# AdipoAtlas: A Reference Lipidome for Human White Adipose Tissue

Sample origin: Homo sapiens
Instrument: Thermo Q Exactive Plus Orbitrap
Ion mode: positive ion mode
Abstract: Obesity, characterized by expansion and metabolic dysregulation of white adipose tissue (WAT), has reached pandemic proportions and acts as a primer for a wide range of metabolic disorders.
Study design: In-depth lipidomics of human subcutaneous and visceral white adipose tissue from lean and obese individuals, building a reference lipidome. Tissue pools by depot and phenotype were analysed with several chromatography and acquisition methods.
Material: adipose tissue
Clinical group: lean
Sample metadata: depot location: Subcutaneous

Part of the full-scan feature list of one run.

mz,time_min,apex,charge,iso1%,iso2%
159.030,0.03,6.4e5,-,-,-
163.098,0.04,1.9e6,1,7,-
165.077,0.04,5.3e5,-,-,-
215.087,0.04,3.9e5,-,-,-
156.077,0.04,3.6e5,-,-,-
153.077,0.04,3.5e5,-,-,-
175.097,0.04,2.5e5,-,-,-
185.959,0.05,1.1e6,-,-,-
151.012,0.05,8.7e5,-,-,-
184.144,0.05,4.6e5,-,-,-
168.150,0.05,4.6e5,-,-,-
179.093,0.05,4.3e5,-,-,-
167.000,0.05,4.2e5,-,-,-
187.957,0.05,4.1e5,-,-,-
162.006,0.05,4.0e5,-,-,-
267.968,0.05,3.3e5,-,-,-
154.134,0.05,3.0e5,-,-,-
250.941,0.05,2.8e5,-,-,-
157.170,0.06,8.5e5,-,-,-
203.032,0.06,7.1e5,-,-,-
186.995,0.06,5.6e5,-,-,-
183.149,0.06,5.6e5,-,-,-
203.945,0.06,4.2e5,-,-,-
245.078,0.06,3.2e5,-,-,-
205.028,0.06,2.9e5,-,-,-
198.951,0.06,2.9e5,-,-,-
238.067,0.06,2.8e5,-,-,-
324.217,0.06,2.6e5,-,-,-
199.949,0.06,2.5e5,-,-,-
184.181,0.06,8.1e5,-,-,-
155.118,0.06,6.0e5,-,-,-
154.947,0.06,5.3e5,-,-,-
220.167,0.06,2.9e5,-,-,-
220.024,0.06,2.5e5,-,-,-
152.948,0.07,1.2e6,-,-,-
185.165,0.07,4.1e5,-,-,-
157.084,0.07,3.4e5,-,-,-
160.987,0.07,2.7e5,-,-,-
322.847,0.08,1.2e6,-,-,-
413.778,0.08,8.7e5,1,9,62
411.780,0.08,4.2e5,-,-,-
502.711,0.08,3.9e5,-,-,-
504.709,0.08,3.1e5,-,-,-
241.881,0.08,2.5e5,-,-,-
164.967,0.09,1.1e6,-,-,-
232.119,0.09,4.8e5,-,-,-
297.942,0.11,3.0e5,-,-,-
177.981,0.13,2.5e6,-,-,-
199.039,0.13,2.3e6,-,-,-
177.055,0.13,7.7e5,1,14,-
160.970,0.13,3.8e5,-,-,-
161.968,0.15,1.1e6,-,-,-
179.978,0.16,4.5e5,-,-,-
181.979,0.16,2.5e5,-,-,-
178.109,0.17,1.1e6,-,-,-
192.124,0.17,9.7e5,-,-,-
190.109,0.17,7.1e5,1,8,-
176.093,0.17,4.8e5,-,-,-
152.118,0.17,4.6e5,-,-,-
167.093,0.17,4.2e5,-,-,-
219.135,0.17,4.2e5,-,-,-
206.140,0.17,4.1e5,-,-,-
217.119,0.17,3.9e5,-,-,-
231.135,0.17,3.3e5,-,-,-
214.095,0.17,3.2e5,-,-,-
208.156,0.17,2.9e5,-,-,-
175.098,0.17,2.7e5,-,-,-
183.061,0.19,1.4e6,-,-,-
201.976,0.19,4.0e5,-,-,-
205.994,0.21,8.2e5,1,8,-
176.023,0.23,1.2e6,-,-,-
214.084,0.24,3.1e5,-,-,-
158.154,0.25,1.2e6,-,-,-
163.968,0.25,3.9e5,-,-,-
186.112,0.25,2.6e5,-,-,-
298.347,0.25,2.5e5,-,-,-
200.004,0.26,2.6e6,1,4,-
196.170,0.26,3.4e5,-,-,-
205.048,0.27,2.6e5,-,-,-
183.061,0.28,1.8e6,1,8,-
219.135,0.28,3.1e5,-,-,-
165.051,0.29,1.9e6,1,7,-
203.995,0.29,1.7e6,-,-,-
205.994,0.29,7.5e5,-,-,-
320.958,0.29,6.2e5,-,-,-
204.994,0.29,5.4e5,-,-,-
166.052,0.29,2.5e5,-,-,-
171.149,0.30,7.1e5,-,-,-
174.957,0.30,3.5e5,-,-,-
315.964,0.30,3.0e5,-,-,-
153.113,0.31,1.6e6,-,-,-
151.098,0.31,1.6e6,-,-,-
165.113,0.31,1.1e6,-,-,-
163.098,0.31,8.8e5,-,-,-
178.109,0.31,8.1e5,1,11,-
167.129,0.31,8.1e5,-,-,-
179.129,0.31,4.3e5,-,-,-
176.093,0.31,4.2e5,-,-,-
155.129,0.31,3.9e5,-,-,-
204.124,0.31,3.3e5,-,-,-
167.093,0.31,2.9e5,-,-,-
161.082,0.31,2.8e5,-,-,-
169.145,0.31,2.7e5,-,-,-
154.097,0.31,2.7e5,-,-,-
170.129,0.31,3.2e5,-,-,-
214.094,0.31,3.1e5,-,-,-
177.055,0.32,7.7e5,-,-,-
201.072,0.33,1.2e6,1,8,17
163.133,0.33,3.2e5,-,-,-
158.154,0.34,1.3e6,1,12,-
214.084,0.34,2.8e5,-,-,-
176.983,0.35,1.2e6,-,-,-
193.986,0.35,5.9e5,-,-,-
214.095,0.35,2.5e5,-,-,-
199.189,0.36,8.3e5,1,8,-
183.061,0.38,1.7e6,-,-,-
165.113,0.38,1.3e6,-,-,-
158.154,0.38,1.3e6,-,-,-
192.124,0.38,1.0e6,1,8,-
190.109,0.38,6.9e5,-,-,-
180.124,0.38,6.2e5,-,-,-
194.140,0.38,5.1e5,1,14,-
206.140,0.38,4.9e5,-,-,-
177.113,0.38,4.7e5,-,-,-
233.151,0.38,3.4e5,-,-,-
235.012,0.38,3.3e5,-,-,-
167.048,0.38,3.1e5,-,-,-
322.956,0.38,2.8e5,-,-,-
210.058,0.39,1.1e6,-,-,-
185.059,0.39,3.3e5,-,-,-
184.144,0.39,2.7e5,-,-,-
163.098,0.41,7.4e5,-,-,-
223.096,0.42,4.5e5,-,-,-
162.969,0.43,1.6e6,-,-,-
165.965,0.43,2.5e5,-,-,-
214.084,0.46,3.1e5,-,-,-
440.268,0.49,8.1e5,1,23,-
214.084,0.49,3.3e5,-,-,-
529.230,0.50,2.4e6,-,-,-
184.003,0.50,4.8e5,-,-,-
354.239,0.50,4.1e5,1,20,-
320.316,0.50,4.0e5,1,15,-
202.013,0.50,3.3e5,-,-,-
331.958,0.50,3.1e5,-,-,-
292.285,0.50,7.2e5,1,18,-
372.241,0.50,5.9e5,-,-,-
215.978,0.50,3.9e5,-,-,-
400.273,0.50,3.0e5,-,-,-
269.041,0.50,2.9e5,-,-,-
336.311,0.51,1.5e6,1,22,-
364.342,0.51,6.8e5,1,19,-
319.284,0.51,6.3e5,1,20,-
547.240,0.51,5.3e5,1,38,18
250.992,0.51,4.1e5,-,-,-
416.268,0.52,1.9e6,1,18,5
460.294,0.52,1.7e6,1,20,-
497.258,0.52,1.3e6,1,30,15
201.976,0.52,9.8e5,1,6,41
504.320,0.52,9.1e5,-,-,-
444.299,0.52,8.8e5,1,20,-
488.325,0.52,7.5e5,1,28,-
380.337,0.52,7.4e5,1,27,-
515.268,0.52,6.6e5,1,32,-
530.233,0.52,6.2e5,1,17,-
275.258,0.52,5.6e5,1,20,-
243.117,0.52,5.2e5,1,21,-
531.226,0.52,4.2e5,-,-,-
355.215,0.52,4.0e5,1,21,-
513.253,0.52,3.9e5,-,-,-
408.368,0.52,3.8e5,-,-,-
230.059,0.52,3.4e5,-,-,-
421.223,0.52,3.1e5,1,26,-
213.033,0.53,2.3e6,1,7,5
492.324,0.53,7.2e5,1,31,-
475.297,0.53,4.9e5,1,32,-
532.352,0.53,3.6e5,1,23,-
169.086,0.53,3.4e5,-,-,-
548.347,0.55,3.4e5,-,-,-
926.818,0.57,4.0e5,1,70,-
925.805,0.57,4.0e5,-,-,-
579.526,0.57,3.0e5,-,-,-
654.567,0.57,2.5e5,-,-,-
764.676,0.58,6.0e5,-,-,-
462.289,0.58,4.5e5,-,-,-
664.588,0.58,4.3e5,-,-,-
391.494,0.59,1.8e6,-,-,-
425.288,0.59,1.2e6,-,-,-
423.326,0.60,3.1e6,-,-,-
552.433,0.60,1.2e6,-,-,-
433.368,0.60,7.4e5,-,-,-
708.512,0.61,2.5e6,1,53,-
564.397,0.61,2.3e6,-,-,-
383.331,0.61,2.1e6,-,-,-
675.466,0.61,1.5e6,-,-,-
591.398,0.61,1.3e6,-,-,-
163.112,0.61,9.1e5,-,-,-
465.450,0.62,3.1e6,-,-,-
648.629,0.62,2.7e6,-,-,-
174.957,0.62,2.2e6,-,-,-
583.378,0.62,1.7e6,-,-,-
409.310,0.62,1.7e6,-,-,-
269.248,0.62,1.6e6,-,-,-
392.373,0.62,1.6e6,-,-,-
494.369,0.62,1.5e6,-,-,-
585.425,0.62,1.5e6,-,-,-
425.317,0.62,1.5e6,-,-,-
716.474,0.62,1.4e6,-,-,-
441.788,0.62,1.3e6,-,-,-
634.651,0.63,2.3e6,-,-,-
371.316,0.63,2.2e6,-,-,-
579.591,0.63,2.0e6,-,-,-
249.185,0.63,1.8e6,-,-,-
172.116,0.63,1.6e6,-,-,-
662.572,0.63,1.6e6,-,-,-
550.492,0.63,1.6e6,-,-,-
613.311,0.63,1.4e6,-,-,-
935.644,0.63,1.3e6,-,-,-
468.441,0.63,1.2e6,-,-,-
622.614,0.63,1.1e6,-,-,-
584.423,0.63,1.1e6,-,-,-
516.259,0.63,8.9e5,-,-,-
323.222,0.63,1.9e6,-,-,-
349.237,0.63,1.8e6,-,-,-
586.542,0.63,1.7e6,-,-,-
550.556,0.63,1.7e6,-,-,-
431.316,0.63,1.6e6,-,-,-
307.263,0.63,1.4e6,-,-,-
581.393,0.63,1.3e6,-,-,-
277.128,0.63,1.2e6,-,-,-
818.723,0.64,2.7e6,1,82,-
419.315,0.64,2.7e6,-,-,-
306.264,0.64,2.0e6,-,-,-
273.221,0.64,2.0e6,-,-,-
844.739,0.64,2.0e6,1,71,-
277.180,0.64,1.9e6,-,-,-
376.306,0.64,1.9e6,-,-,-
640.589,0.64,1.9e6,-,-,-
649.633,0.64,1.7e6,-,-,-
554.478,0.64,1.6e6,-,-,-
896.770,0.64,1.6e6,-,-,-
536.504,0.64,1.5e6,-,-,-
334.259,0.64,1.3e6,-,-,-
862.786,0.64,1.3e6,-,-,-
431.247,0.64,1.2e6,-,-,-
355.304,0.64,1.1e6,-,-,-
805.707,0.65,3.1e6,-,-,-
794.724,0.65,3.1e6,1,55,-
305.248,0.65,3.0e6,-,-,-
522.525,0.65,2.6e6,-,-,-
343.154,0.65,2.6e6,-,-,-
792.708,0.65,2.5e6,-,-,-
325.201,0.65,2.5e6,-,-,-
606.545,0.65,2.5e6,-,-,-
664.660,0.65,2.3e6,1,56,-
311.258,0.65,2.0e6,-,-,-
344.243,0.65,2.0e6,-,-,-
601.519,0.65,1.8e6,-,-,-
521.457,0.65,1.8e6,-,-,-
195.138,0.65,1.8e6,-,-,-
301.216,0.65,1.7e6,-,-,-
660.556,0.65,1.6e6,-,-,-
226.123,0.65,1.6e6,-,-,-
256.264,0.65,1.5e6,-,-,-
197.117,0.65,1.5e6,-,-,-
166.094,0.65,1.5e6,-,-,-
337.274,0.65,1.5e6,-,-,-
551.504,0.65,1.3e6,-,-,-
361.295,0.65,1.3e6,-,-,-
341.269,0.65,1.3e6,-,-,-
227.212,0.65,1.2e6,-,-,-
263.082,0.65,1.2e6,-,-,-
360.181,0.65,9.8e5,-,-,-
289.237,0.66,2.9e6,-,-,-
193.159,0.66,2.8e6,-,-,-
433.331,0.66,2.8e6,-,-,-
237.185,0.66,2.6e6,-,-,-
289.216,0.66,2.3e6,-,-,-
167.107,0.66,2.1e6,-,-,-
223.133,0.66,1.9e6,-,-,-
237.149,0.66,1.7e6,-,-,-
273.185,0.66,1.7e6,-,-,-
424.334,0.66,1.6e6,-,-,-
558.510,0.66,1.6e6,-,-,-
615.496,0.66,1.6e6,-,-,-
295.227,0.66,1.6e6,-,-,-
547.472,0.66,1.5e6,-,-,-
153.091,0.66,1.4e6,-,-,-
317.269,0.66,1.4e6,-,-,-
283.263,0.66,1.3e6,-,-,-
287.201,0.66,1.1e6,-,-,-
466.388,0.66,1.1e6,-,-,-
329.211,0.66,1.0e6,-,-,-
211.169,0.67,2.8e6,-,-,-
285.079,0.67,2.8e6,-,-,-
284.295,0.67,2.7e6,-,-,-
172.097,0.67,2.7e6,-,-,-
287.237,0.67,2.5e6,-,-,-
303.232,0.67,2.4e6,-,-,-
295.210,0.67,2.3e6,-,-,-
340.357,0.67,2.3e6,-,-,-
155.047,0.67,2.3e6,-,-,-
312.160,0.67,2.1e6,-,-,-
609.529,0.67,2.0e6,-,-,-
934.640,0.67,1.9e6,-,-,-
406.353,0.67,1.7e6,-,-,-
429.392,0.67,1.7e6,-,-,-
256.227,0.67,1.7e6,-,-,-
267.159,0.67,1.7e6,-,-,-
630.619,0.67,1.6e6,-,-,-
253.144,0.67,1.6e6,-,-,-
207.138,0.67,1.5e6,-,-,-
213.149,0.67,1.5e6,-,-,-
342.300,0.67,1.4e6,-,-,-
271.206,0.67,1.4e6,-,-,-
924.802,0.67,1.3e6,-,-,-
283.149,0.67,1.2e6,-,-,-
281.248,0.67,1.1e6,-,-,-
286.238,0.67,1.1e6,-,-,-
531.351,0.67,1.1e6,-,-,-
239.201,0.67,1.0e6,-,-,-
428.366,0.68,3.1e6,-,-,-
404.350,0.68,3.1e6,-,-,-
366.373,0.68,2.7e6,-,-,-
270.243,0.68,2.7e6,-,-,-
372.275,0.68,2.5e6,-,-,-
539.523,0.68,2.2e6,-,-,-
165.051,0.68,2.2e6,-,-,-
452.322,0.68,2.2e6,-,-,-
264.254,0.68,2.1e6,-,-,-
225.149,0.68,2.1e6,-,-,-
337.329,0.68,2.0e6,-,-,-
235.169,0.68,2.0e6,-,-,-
604.538,0.68,1.9e6,-,-,-
225.196,0.68,1.8e6,-,-,-
870.755,0.68,1.8e6,-,-,-
211.054,0.68,1.8e6,-,-,-
155.107,0.68,1.7e6,-,-,-
617.512,0.68,1.7e6,-,-,-
417.369,0.68,1.6e6,-,-,-
806.710,0.68,1.6e6,-,-,-
1000.788,0.68,1.6e6,-,-,-
566.391,0.68,1.6e6,-,-,-
321.243,0.68,1.5e6,-,-,-
324.217,0.68,1.5e6,-,-,-
930.849,0.68,1.4e6,-,-,-
331.002,0.68,1.4e6,-,-,-
427.303,0.68,1.4e6,-,-,-
239.085,0.68,1.4e6,-,-,-
227.128,0.68,1.4e6,-,-,-
295.191,0.68,1.3e6,-,-,-
515.356,0.68,1.3e6,-,-,-
285.221,0.68,1.3e6,-,-,-
255.195,0.68,1.3e6,-,-,-
151.112,0.68,1.3e6,-,-,-
646.614,0.68,1.3e6,-,-,-
230.175,0.68,1.2e6,-,-,-
520.421,0.68,1.2e6,-,-,-
464.382,0.68,1.2e6,-,-,-
358.295,0.68,1.2e6,-,-,-
450.393,0.68,1.1e6,-,-,-
620.634,0.68,1.1e6,-,-,-
251.149,0.69,2.7e6,-,-,-
330.264,0.69,2.7e6,-,-,-
211.133,0.69,2.6e6,-,-,-
520.509,0.69,2.6e6,-,-,-
239.128,0.69,2.4e6,-,-,-
225.069,0.69,2.4e6,-,-,-
281.138,0.69,2.3e6,-,-,-
191.180,0.69,2.0e6,-,-,-
471.329,0.69,1.9e6,-,-,-
239.164,0.69,1.7e6,-,-,-
488.434,0.69,1.7e6,-,-,-
340.285,0.69,1.6e6,-,-,-
179.107,0.69,1.6e6,-,-,-
200.128,0.69,1.5e6,-,-,-
460.254,0.69,1.3e6,-,-,-
450.379,0.69,2.9e6,-,-,-
423.246,0.69,2.7e6,-,-,-
554.390,0.69,2.6e6,-,-,-
473.265,0.69,2.5e6,-,-,-
354.337,0.69,2.4e6,-,-,-
399.251,0.69,2.4e6,-,-,-
378.285,0.69,2.3e6,-,-,-
436.296,0.69,2.1e6,-,-,-
312.326,0.69,2.1e6,-,-,-
261.243,0.69,2.0e6,-,-,-
305.269,0.69,2.0e6,-,-,-
255.232,0.69,2.0e6,-,-,-
181.122,0.69,1.6e6,-,-,-
526.360,0.69,1.6e6,-,-,-
175.148,0.69,1.6e6,-,-,-
666.492,0.69,1.5e6,-,-,-
244.191,0.69,1.5e6,-,-,-
334.311,0.69,1.5e6,-,-,-
519.461,0.69,1.5e6,-,-,-
425.288,0.69,1.5e6,-,-,-
251.164,0.69,1.4e6,-,-,-
450.343,0.69,1.4e6,-,-,-
361.173,0.69,1.3e6,-,-,-
319.227,0.69,1.2e6,-,-,-
